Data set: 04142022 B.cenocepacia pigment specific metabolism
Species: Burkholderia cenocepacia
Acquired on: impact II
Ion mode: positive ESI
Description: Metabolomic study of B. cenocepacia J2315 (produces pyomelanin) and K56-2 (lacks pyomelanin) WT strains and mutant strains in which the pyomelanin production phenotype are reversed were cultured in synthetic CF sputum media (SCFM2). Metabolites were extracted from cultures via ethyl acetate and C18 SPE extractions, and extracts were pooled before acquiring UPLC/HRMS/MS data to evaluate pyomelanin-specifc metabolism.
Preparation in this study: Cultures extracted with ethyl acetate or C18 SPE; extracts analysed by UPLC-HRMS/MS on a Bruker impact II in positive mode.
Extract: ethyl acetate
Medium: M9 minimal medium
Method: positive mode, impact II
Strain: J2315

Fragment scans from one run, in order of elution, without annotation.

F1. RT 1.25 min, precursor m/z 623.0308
[125.9909,105], [269.9379,124], [289.9428,147], [331.9532,246], [351.9599,165], [393.9706,405], [413.9787,171], [415.9741,230], [455.9885,326], [475.9939,343], [477.9891,432], [540.0054,700], [558.0162,250], [623.0308,1000]

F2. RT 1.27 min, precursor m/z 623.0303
[125.9910,111], [269.9379,149], [289.9439,134], [331.9528,181], [351.9610,173], [393.9699,421], [413.9771,189], [415.9738,171], [455.9888,287], [475.9938,254], [477.9904,372], [540.0069,721], [558.0155,214], [623.0309,1000]

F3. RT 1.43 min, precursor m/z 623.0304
[125.9915,152], [269.9370,127], [274.9322,101], [289.9427,183], [291.9399,133], [311.9475,111], [331.9539,293], [351.9589,185], [393.9717,428], [413.9772,254], [415.9725,220], [455.9891,270], [475.9948,268], [477.9878,418], [540.0048,760], [541.0067,103], [558.0162,287], [623.0322,1000]

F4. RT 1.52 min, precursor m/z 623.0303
[125.9918,126], [269.9355,134], [289.9428,116], [291.9373,139], [331.9531,253], [351.9594,166], [393.9702,463], [413.9773,263], [415.9735,209], [455.9871,351], [475.9937,348], [477.9896,432], [540.0071,725], [558.0179,292], [623.0307,1000]

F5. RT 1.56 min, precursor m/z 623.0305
[269.9374,117], [274.9327,96], [287.9464,96], [289.9437,146], [291.9383,108], [331.9551,222], [351.9594,230], [393.9707,367], [413.9783,203], [415.9732,178], [455.9862,290], [475.9932,315], [477.9890,409], [540.0065,786], [558.0162,278], [623.0317,1000]

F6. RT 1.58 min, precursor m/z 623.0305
[125.9913,117], [186.9620,90], [269.9363,117], [289.9424,169], [331.9538,198], [351.9610,161], [393.9718,405], [413.9755,252], [415.9720,200], [455.9868,294], [475.9926,299], [477.9906,471], [540.0069,864], [558.0179,310], [623.0306,1000]

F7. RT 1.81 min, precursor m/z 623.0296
[125.9916,125], [289.9430,170], [331.9534,278], [351.9601,202], [353.9542,121], [393.9691,396], [413.9774,283], [415.9735,275], [455.9862,273], [475.9945,313], [477.9895,416], [540.0057,958], [558.0172,292], [623.0301,1000]

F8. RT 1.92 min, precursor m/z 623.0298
[125.9906,130], [269.9372,133], [289.9420,139], [309.9494,93], [331.9526,326], [351.9585,186], [393.9715,392], [413.9762,296], [415.9712,210], [455.9874,264], [475.9953,284], [477.9873,353], [540.0060,778], [558.0164,323], [623.0324,1000]

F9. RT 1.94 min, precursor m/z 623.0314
[125.9906,183], [269.9375,144], [287.9492,118], [289.9424,167], [290.9269,127], [291.9387,125], [329.9576,103], [331.9544,253], [351.9604,227], [353.9550,111], [393.9707,404], [413.9761,309], [415.9750,228], [455.9882,286], [475.9938,313], [477.9906,399], [540.0062,821], [558.0159,234], [623.0320,1000]

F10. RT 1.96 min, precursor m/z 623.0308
[125.9910,128], [269.9361,100], [289.9420,127], [290.9279,79], [291.9366,104], [329.9579,99], [331.9553,223], [351.9591,152], [393.9713,323], [413.9758,240], [415.9735,236], [455.9890,227], [475.9952,298], [477.9907,417], [540.0072,761], [558.0167,261], [623.0317,1000]

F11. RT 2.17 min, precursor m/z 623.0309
[125.9915,145], [269.9377,110], [289.9421,221], [290.9272,116], [311.9464,126], [331.9537,274], [351.9615,156], [353.9577,95], [391.9761,92], [393.9701,452], [413.9777,246], [415.9710,233], [455.9885,206], [475.9935,296], [477.9897,430], [540.0060,714], [558.0165,259], [623.0305,1000]

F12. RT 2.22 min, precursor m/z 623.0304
[125.9918,141], [269.9374,112], [274.9309,100], [289.9443,132], [290.9291,138], [331.9536,220], [333.9484,111], [351.9602,200], [393.9718,343], [413.9773,261], [415.9732,206], [455.9874,308], [475.9949,329], [477.9896,393], [540.0059,825], [558.0179,291], [623.0316,1000]

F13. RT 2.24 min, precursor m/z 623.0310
[125.9911,95], [267.9408,86], [269.9375,143], [289.9433,165], [291.9395,130], [331.9538,276], [333.9508,103], [351.9601,153], [353.9538,144], [393.9695,382], [413.9769,239], [415.9720,205], [455.9869,328], [475.9926,329], [477.9889,425], [540.0069,864], [558.0171,384], [623.0305,1000]

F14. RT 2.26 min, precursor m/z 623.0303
[125.9908,104], [289.9435,137], [291.9396,84], [331.9530,227], [351.9599,188], [393.9703,394], [413.9747,209], [415.9720,199], [455.9879,315], [475.9933,287], [477.9893,354], [540.0059,761], [558.0165,249], [623.0311,1000]

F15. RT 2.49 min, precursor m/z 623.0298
[125.9917,106], [269.9374,102], [289.9440,223], [290.9276,113], [311.9468,102], [331.9552,275], [333.9491,99], [351.9596,140], [353.9550,118], [373.9632,114], [393.9700,368], [413.9781,281], [415.9752,194], [455.9878,283], [475.9949,351], [477.9886,448], [540.0062,725], [558.0171,328], [623.0305,1000]

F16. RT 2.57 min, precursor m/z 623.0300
[125.9910,91], [269.9375,114], [289.9423,150], [290.9281,124], [291.9397,122], [331.9536,273], [351.9587,168], [353.9564,95], [393.9712,355], [413.9763,233], [415.9726,169], [455.9880,231], [475.9944,282], [477.9905,355], [540.0059,725], [558.0181,227], [623.0316,1000]

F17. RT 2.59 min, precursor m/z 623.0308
[125.9908,149], [269.9363,158], [274.9318,119], [287.9488,108], [289.9438,190], [290.9302,146], [331.9542,251], [351.9590,177], [393.9718,530], [413.9774,293], [415.9719,202], [455.9888,296], [475.9943,433], [477.9887,499], [540.0074,834], [541.0098,107], [558.0185,402], [623.0327,1000]

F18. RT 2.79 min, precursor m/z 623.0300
[125.9909,139], [186.9641,118], [269.9365,162], [287.9473,125], [289.9418,270], [290.9261,144], [291.9384,128], [311.9464,91], [331.9543,290], [333.9508,117], [351.9618,225], [352.9458,102], [393.9704,493], [413.9780,215], [415.9729,234], [455.9865,278], [475.9926,380], [477.9901,448], [540.0061,874], [541.0070,129], [558.0150,303], [623.0312,1000]

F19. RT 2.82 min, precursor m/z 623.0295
[289.9426,140], [331.9545,244], [351.9606,201], [393.9716,370], [413.9778,262], [415.9729,168], [455.9881,225], [475.9925,253], [477.9893,408], [540.0068,710], [558.0161,224], [623.0311,1000]

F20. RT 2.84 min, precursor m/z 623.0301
[125.9913,130], [269.9371,180], [289.9435,176], [311.9471,121], [331.9544,288], [351.9608,166], [353.9571,115], [393.9709,466], [413.9778,235], [415.9731,224], [455.9870,346], [457.9831,125], [475.9946,303], [477.9893,367], [540.0073,883], [558.0151,331], [623.0327,1000]

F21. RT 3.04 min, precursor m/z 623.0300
[125.9904,186], [269.9355,141], [274.9325,94], [289.9428,211], [291.9397,98], [331.9539,290], [333.9500,112], [351.9594,242], [353.9553,184], [373.9628,98], [393.9700,510], [413.9753,338], [415.9743,238], [455.9884,277], [475.9942,268], [477.9903,447], [540.0062,801], [558.0185,330], [623.0306,1000]

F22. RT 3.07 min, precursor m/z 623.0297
[125.9913,109], [269.9362,140], [287.9460,96], [289.9435,149], [290.9264,88], [331.9528,174], [351.9598,180], [393.9709,327], [413.9753,219], [415.9736,150], [455.9868,214], [475.9930,354], [477.9895,423], [540.0065,806], [558.0197,262], [623.0324,1000]

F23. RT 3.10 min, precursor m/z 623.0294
[125.9911,119], [289.9431,194], [331.9539,216], [351.9604,127], [393.9716,390], [413.9775,171], [415.9727,149], [455.9866,242], [457.9856,116], [475.9930,279], [477.9906,415], [540.0060,660], [558.0159,240], [623.0325,1000]

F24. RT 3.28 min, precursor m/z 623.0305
[289.9428,152], [331.9539,284], [351.9589,151], [353.9546,110], [393.9702,352], [413.9759,210], [415.9733,192], [455.9877,234], [475.9951,326], [477.9890,385], [540.0051,885], [558.0176,285], [623.0322,1000]

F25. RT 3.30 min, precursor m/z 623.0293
[125.9908,114], [269.9360,112], [289.9435,150], [290.9265,161], [291.9395,129], [331.9535,306], [351.9611,219], [393.9687,359], [413.9792,269], [415.9729,184], [455.9879,330], [475.9950,267], [477.9899,413], [540.0076,774], [558.0201,295], [623.0306,1000]

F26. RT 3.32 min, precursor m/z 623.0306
[125.9908,104], [269.9359,135], [289.9419,147], [291.9383,128], [331.9546,313], [351.9598,178], [393.9714,362], [413.9771,241], [415.9731,147], [455.9872,258], [475.9956,233], [477.9911,366], [540.0067,822], [558.0154,280], [623.0310,1000]

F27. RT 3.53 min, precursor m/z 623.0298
[125.9906,131], [289.9436,151], [290.9279,140], [331.9515,273], [351.9594,198], [373.9611,136], [393.9711,392], [413.9756,204], [415.9723,248], [455.9893,232], [475.9925,290], [477.9893,466], [540.0066,825], [558.0160,253], [623.0299,1000]

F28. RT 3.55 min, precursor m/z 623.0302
[125.9902,112], [289.9444,137], [290.9260,134], [331.9534,255], [351.9587,154], [393.9698,426], [413.9771,245], [415.9732,152], [455.9904,245], [475.9929,337], [477.9901,426], [540.0062,760], [558.0183,232], [623.0293,1000]

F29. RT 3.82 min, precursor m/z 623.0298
[125.9905,139], [269.9355,186], [289.9434,191], [331.9557,280], [351.9608,222], [393.9696,461], [413.9768,238], [415.9728,236], [455.9873,276], [475.9930,328], [477.9878,467], [540.0059,834], [558.0157,319], [623.0321,1000]

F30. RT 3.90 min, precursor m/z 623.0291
[125.9913,123], [289.9421,139], [331.9521,268], [351.9591,171], [393.9704,400], [413.9774,217], [455.9911,215], [475.9929,231], [477.9919,422], [540.0058,696], [558.0176,259], [623.0324,1000]

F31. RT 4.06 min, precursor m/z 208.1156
[70.0645,1000], [86.0963,578], [98.0600,719], [114.0910,397], [135.0267,302], [138.1286,366], [152.0531,987], [154.0729,410], [183.1492,268]

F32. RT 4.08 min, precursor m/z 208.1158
[70.0648,1000], [72.0439,324], [86.0963,568], [98.0589,603], [106.0479,474], [114.0906,432], [135.0279,369], [138.1273,302], [152.0536,965], [154.0716,371], [183.1478,328]

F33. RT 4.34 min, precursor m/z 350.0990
[139.0836,53], [140.0810,129], [196.0957,74], [348.1061,116], [350.0999,1000]

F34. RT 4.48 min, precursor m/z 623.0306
[289.9433,190], [291.9386,161], [331.9534,252], [393.9710,479], [413.9765,245], [415.9733,179], [455.9873,186], [475.9942,291], [477.9909,328], [540.0064,747], [558.0183,281], [623.0312,1000]

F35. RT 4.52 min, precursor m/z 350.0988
[96.0536,35], [139.0840,76], [140.0810,174], [196.0940,75], [348.1021,106], [350.0998,1000]

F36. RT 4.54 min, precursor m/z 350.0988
[96.0541,38], [139.0832,91], [140.0812,174], [196.0943,81], [348.1032,100], [350.0999,1000]

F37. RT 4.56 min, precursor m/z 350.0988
[96.0541,34], [139.0839,79], [140.0815,188], [196.0943,61], [348.1041,78], [350.1000,1000]

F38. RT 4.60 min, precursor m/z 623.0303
[125.9909,178], [289.9436,225], [331.9550,285], [351.9599,173], [393.9698,378], [413.9778,270], [415.9697,241], [455.9854,358], [475.9948,370], [477.9885,404], [540.0060,873], [558.0161,345], [623.0319,1000]

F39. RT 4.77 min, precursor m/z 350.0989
[139.0838,53], [140.0809,123], [196.0930,62], [348.1044,90], [350.0999,1000]

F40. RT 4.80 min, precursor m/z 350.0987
[96.0542,39], [139.0832,57], [140.0810,134], [196.0947,44], [348.1041,92], [350.1002,1000]

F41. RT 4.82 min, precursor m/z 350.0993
[130.0637,50], [139.0833,89], [140.0812,123], [196.0925,54], [348.1031,86], [350.1000,1000]

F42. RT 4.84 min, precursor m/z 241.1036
[145.0760,52], [170.0714,47], [172.0862,236], [198.0665,236], [241.1044,1000]

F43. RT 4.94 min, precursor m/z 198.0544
[97.0104,98], [108.9937,72], [109.0516,174], [117.0458,56], [125.0048,119], [153.0124,50], [156.0476,159], [179.0287,1000], [180.0328,111]

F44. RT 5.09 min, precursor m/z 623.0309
[125.9919,135], [289.9409,218], [331.9535,319], [351.9602,197], [393.9706,438], [413.9766,312], [415.9736,265], [455.9895,366], [475.9944,316], [477.9911,463], [540.0073,825], [558.0190,349], [623.0320,1000]

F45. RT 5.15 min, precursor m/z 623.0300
[331.9528,266], [351.9607,193], [393.9704,323], [413.9760,258], [415.9717,223], [455.9881,236], [475.9943,318], [477.9897,438], [540.0063,857], [558.0182,210], [623.0317,1000]

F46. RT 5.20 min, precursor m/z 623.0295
[289.9448,154], [331.9532,256], [351.9596,184], [393.9708,331], [413.9741,202], [415.9715,205], [455.9853,303], [475.9937,299], [477.9904,397], [540.0074,803], [558.0150,310], [623.0300,1000]

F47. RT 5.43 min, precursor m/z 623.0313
[269.9379,164], [289.9431,185], [331.9527,252], [351.9591,171], [393.9724,432], [413.9764,341], [415.9717,247], [455.9874,342], [475.9928,382], [477.9890,532], [540.0077,873], [558.0175,193], [623.0314,1000]

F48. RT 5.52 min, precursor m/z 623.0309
[125.9910,129], [269.9368,102], [289.9435,125], [331.9544,214], [351.9625,150], [393.9703,414], [413.9769,177], [415.9730,226], [455.9881,220], [475.9915,281], [477.9895,399], [540.0063,686], [558.0175,321], [623.0314,1000]

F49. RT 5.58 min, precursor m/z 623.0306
[289.9430,219], [290.9286,112], [291.9376,135], [329.9612,117], [331.9535,319], [351.9599,199], [393.9705,419], [413.9782,253], [415.9723,216], [455.9875,287], [475.9923,369], [477.9890,390], [540.0061,779], [558.0184,305], [623.0300,1000]

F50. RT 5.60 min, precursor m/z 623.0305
[118.0682,134], [186.9636,110], [289.9427,191], [331.9543,220], [351.9611,228], [393.9706,429], [413.9778,321], [415.9733,270], [455.9859,297], [475.9939,262], [477.9901,393], [540.0074,722], [558.0188,309], [623.0317,1000]

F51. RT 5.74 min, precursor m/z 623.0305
[269.9375,164], [289.9425,218], [291.9375,153], [331.9541,291], [351.9595,199], [353.9561,124], [393.9697,466], [413.9766,285], [415.9732,244], [455.9896,248], [475.9936,380], [477.9892,495], [540.0073,951], [558.0153,358], [623.0315,1000]

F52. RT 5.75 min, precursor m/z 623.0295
[125.9913,157], [269.9384,136], [289.9442,192], [331.9541,269], [351.9607,130], [393.9701,393], [413.9767,254], [415.9734,255], [455.9861,274], [475.9953,273], [477.9898,411], [540.0065,872], [558.0165,312], [623.0295,1000]

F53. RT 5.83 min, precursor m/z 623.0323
[125.9920,117], [331.9543,281], [351.9605,178], [393.9712,562], [413.9768,277], [415.9725,222], [455.9862,361], [475.9971,281], [477.9889,342], [540.0088,817], [558.0175,232], [623.0322,1000]

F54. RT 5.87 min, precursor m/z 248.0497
[105.0136,106], [116.0493,38], [144.0442,1000], [145.0473,86], [172.0523,48], [248.0504,138]

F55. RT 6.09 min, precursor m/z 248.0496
[105.0139,71], [116.0497,45], [144.0441,1000], [145.0471,123], [172.0514,53], [248.0507,177]

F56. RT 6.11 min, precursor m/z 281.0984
[149.0237,111], [281.0999,1000]

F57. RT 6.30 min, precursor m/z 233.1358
[96.0210,77], [123.1167,36], [124.1121,32], [136.0521,551], [142.1225,1000], [180.0787,34]

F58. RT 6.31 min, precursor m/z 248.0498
[77.0183,38], [105.0135,90], [116.0492,54], [144.0442,1000], [145.0474,124], [172.0522,39], [248.0507,120]

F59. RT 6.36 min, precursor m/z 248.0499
[105.0136,103], [116.0494,63], [144.0441,1000], [145.0471,126], [172.0521,44], [248.0508,125]

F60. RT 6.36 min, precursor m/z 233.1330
[85.0640,36], [96.0206,60], [123.1157,42], [136.0523,674], [142.1224,1000]

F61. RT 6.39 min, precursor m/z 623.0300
[289.9420,197], [331.9543,344], [351.9579,197], [393.9699,355], [413.9773,265], [415.9742,232], [455.9851,349], [475.9936,313], [477.9892,490], [540.0051,910], [541.0078,177], [558.0181,349], [623.0298,1000]

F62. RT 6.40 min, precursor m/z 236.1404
[74.0599,35], [81.0696,32], [85.0648,31], [96.0206,60], [123.1165,40], [124.1123,48], [136.0521,483], [138.0494,107], [142.1224,1000], [143.1256,83], [236.1412,509]

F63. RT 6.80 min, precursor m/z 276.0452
[87.0024,90], [116.0491,43], [133.0077,94], [144.0442,1000], [145.0469,153], [276.0467,107]
